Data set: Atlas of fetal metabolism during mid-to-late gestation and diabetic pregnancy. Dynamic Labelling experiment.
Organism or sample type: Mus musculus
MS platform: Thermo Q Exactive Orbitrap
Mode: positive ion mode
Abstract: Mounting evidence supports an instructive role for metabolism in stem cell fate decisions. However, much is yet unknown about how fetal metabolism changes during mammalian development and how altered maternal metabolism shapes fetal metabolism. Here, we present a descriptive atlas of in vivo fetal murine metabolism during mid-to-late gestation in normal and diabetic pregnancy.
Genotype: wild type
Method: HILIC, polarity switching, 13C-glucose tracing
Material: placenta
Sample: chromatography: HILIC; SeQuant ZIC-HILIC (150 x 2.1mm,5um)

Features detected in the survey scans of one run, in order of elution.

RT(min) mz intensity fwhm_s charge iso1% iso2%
8.18 250.0924 1.2e5 16 1 13 -
8.24 142.0260 4.5e6 23 1 2 1
8.24 164.0078 6.4e5 26 1 2 -
8.24 283.0442 4.4e5 20 - - -
8.24 120.9659 2.4e5 26 - - -
8.24 335.0721 9.9e4 23 1 11 -
8.24 353.1126 9.7e4 17 - - -
8.29 305.0260 1.7e5 23 1 4 -
8.29 569.0532 1.1e5 23 1 15 -
8.35 185.9897 1.4e5 36 - - -
8.45 276.1542 5.3e5 23 1 11 -
8.51 338.0748 1.6e5 20 1 8 -
8.57 324.0576 1.8e5 23 1 9 -
8.57 142.9477 1.7e5 36 - - -
8.68 357.1211 1.9e5 20 1 14 4
8.68 219.0045 1.0e5 23 1 16 8
8.73 484.1145 4.4e5 20 1 17 9
8.73 506.0964 1.1e5 20 1 16 8
8.78 203.0520 1.2e6 16 1 7 1
8.78 243.0255 1.8e5 26 1 7 -
8.78 244.0782 9.3e4 13 - - -
8.84 291.1287 3.7e5 17 1 12 3
8.84 325.1115 1.2e5 26 1 14 -
8.89 405.0077 8.7e5 20 1 10 3
8.89 584.0863 2.0e5 20 1 22 7
8.89 527.1559 1.9e5 26 1 21 5
8.89 522.2006 1.6e5 26 1 23 5
8.89 114.0912 1.4e5 26 - - -
8.89 589.0417 1.3e5 20 1 18 6
8.89 422.0340 1.2e5 24 1 10 -
8.89 88.0760 9.4e4 46 - - -
9.01 427.0933 2.9e5 17 1 14 8
9.06 364.0635 3.5e5 21 1 10 -
9.06 152.0562 1.2e5 21 - - -
9.06 205.1178 1.1e5 17 - - -
9.18 114.0912 1.4e5 14 - - -
9.18 261.0359 1.3e5 41 - - -
9.18 283.0177 1.0e5 24 1 9 -
9.24 175.0820 1.0e5 14 - - -
9.30 508.0009 9.8e5 17 1 11 4
9.30 277.1018 3.5e5 17 1 12 -
9.30 529.9826 1.7e5 17 1 13 -
9.47 709.9318 2.2e5 30 1 4 -
9.47 689.2079 1.6e5 24 1 27 9
9.47 709.7885 1.4e5 27 1 9 -
9.47 684.2526 1.3e5 24 1 27 7
9.47 710.3612 9.4e4 27 - - -
9.52 234.0762 1.1e6 138 - - -
9.52 118.0861 4.7e5 27 - - -
9.52 250.0500 4.6e5 67 1 7 8
9.52 710.0748 1.8e5 30 - - -
9.52 710.2178 1.5e5 27 - - -
9.52 621.3164 1.0e5 27 - - -
9.52 621.4416 9.2e4 30 - - -
9.52 828.0859 9.0e4 33 3 86 -
9.58 128.9532 1.8e5 44 - - -
9.58 123.0551 1.1e5 27 1 7 -
9.69 114.0913 1.4e5 30 - - -
9.75 186.9997 1.2e5 23 - - -
9.80 613.1573 6.2e6 16 1 25 9
9.80 307.0822 2.3e6 16 2 24 -
9.80 205.1542 2.1e5 16 1 9 -
9.80 308.0803 1.5e5 16 2 34 -
9.80 130.0496 9.2e4 23 - - -
9.85 212.0944 1.2e7 26 1 7 5
9.85 635.1389 9.6e5 16 1 24 9
9.85 171.1123 6.8e5 30 1 8 2
9.85 242.6411 6.4e5 16 2 23 -
9.85 114.0913 1.4e5 29 - - -
9.85 657.1206 1.2e5 16 1 24 -
9.85 88.0760 1.0e5 70 - - -
9.90 118.0861 4.1e5 147 - - -
9.90 79.0216 1.4e5 284 - - -
9.90 212.0904 1.3e5 30 - - -
9.90 556.1357 1.1e5 13 1 21 -
9.96 164.9201 1.6e5 13 - - -
9.96 142.9382 1.2e5 13 - - -
10.01 175.1436 7.2e5 20 1 8 -
10.18 128.9532 2.6e5 44 1 1 -
10.29 606.0818 1.4e5 17 1 21 7
10.36 444.0296 3.1e5 21 1 11 3
10.41 484.9735 1.6e5 17 1 11 3
10.64 215.0153 1.1e6 17 1 8 4
10.64 236.9971 2.6e5 20 1 9 4
10.80 322.9913 1.4e5 17 1 9 4
10.80 126.1023 1.3e5 23 1 6 -
11.04 203.1497 1.2e6 21 1 8 -
11.33 191.1383 2.0e5 21 1 7 -
11.39 116.0705 2.7e5 28 1 5 -
11.39 133.0968 2.2e5 24 1 5 -
11.44 523.9955 9.5e4 18 1 10 -
11.50 298.1860 1.6e5 21 1 12 2
11.73 189.1591 2.3e6 17 1 9 -
11.73 131.1176 1.8e5 24 1 9 -
11.79 114.0912 2.3e5 165 1 8 -
12.19 130.0859 1.2e5 10 1 11 -
12.19 325.1590 1.1e5 24 1 13 -
12.19 144.1015 1.1e5 24 1 8 -
12.25 189.1340 2.0e5 21 1 7 -
12.31 161.1279 1.4e6 20 1 7 -
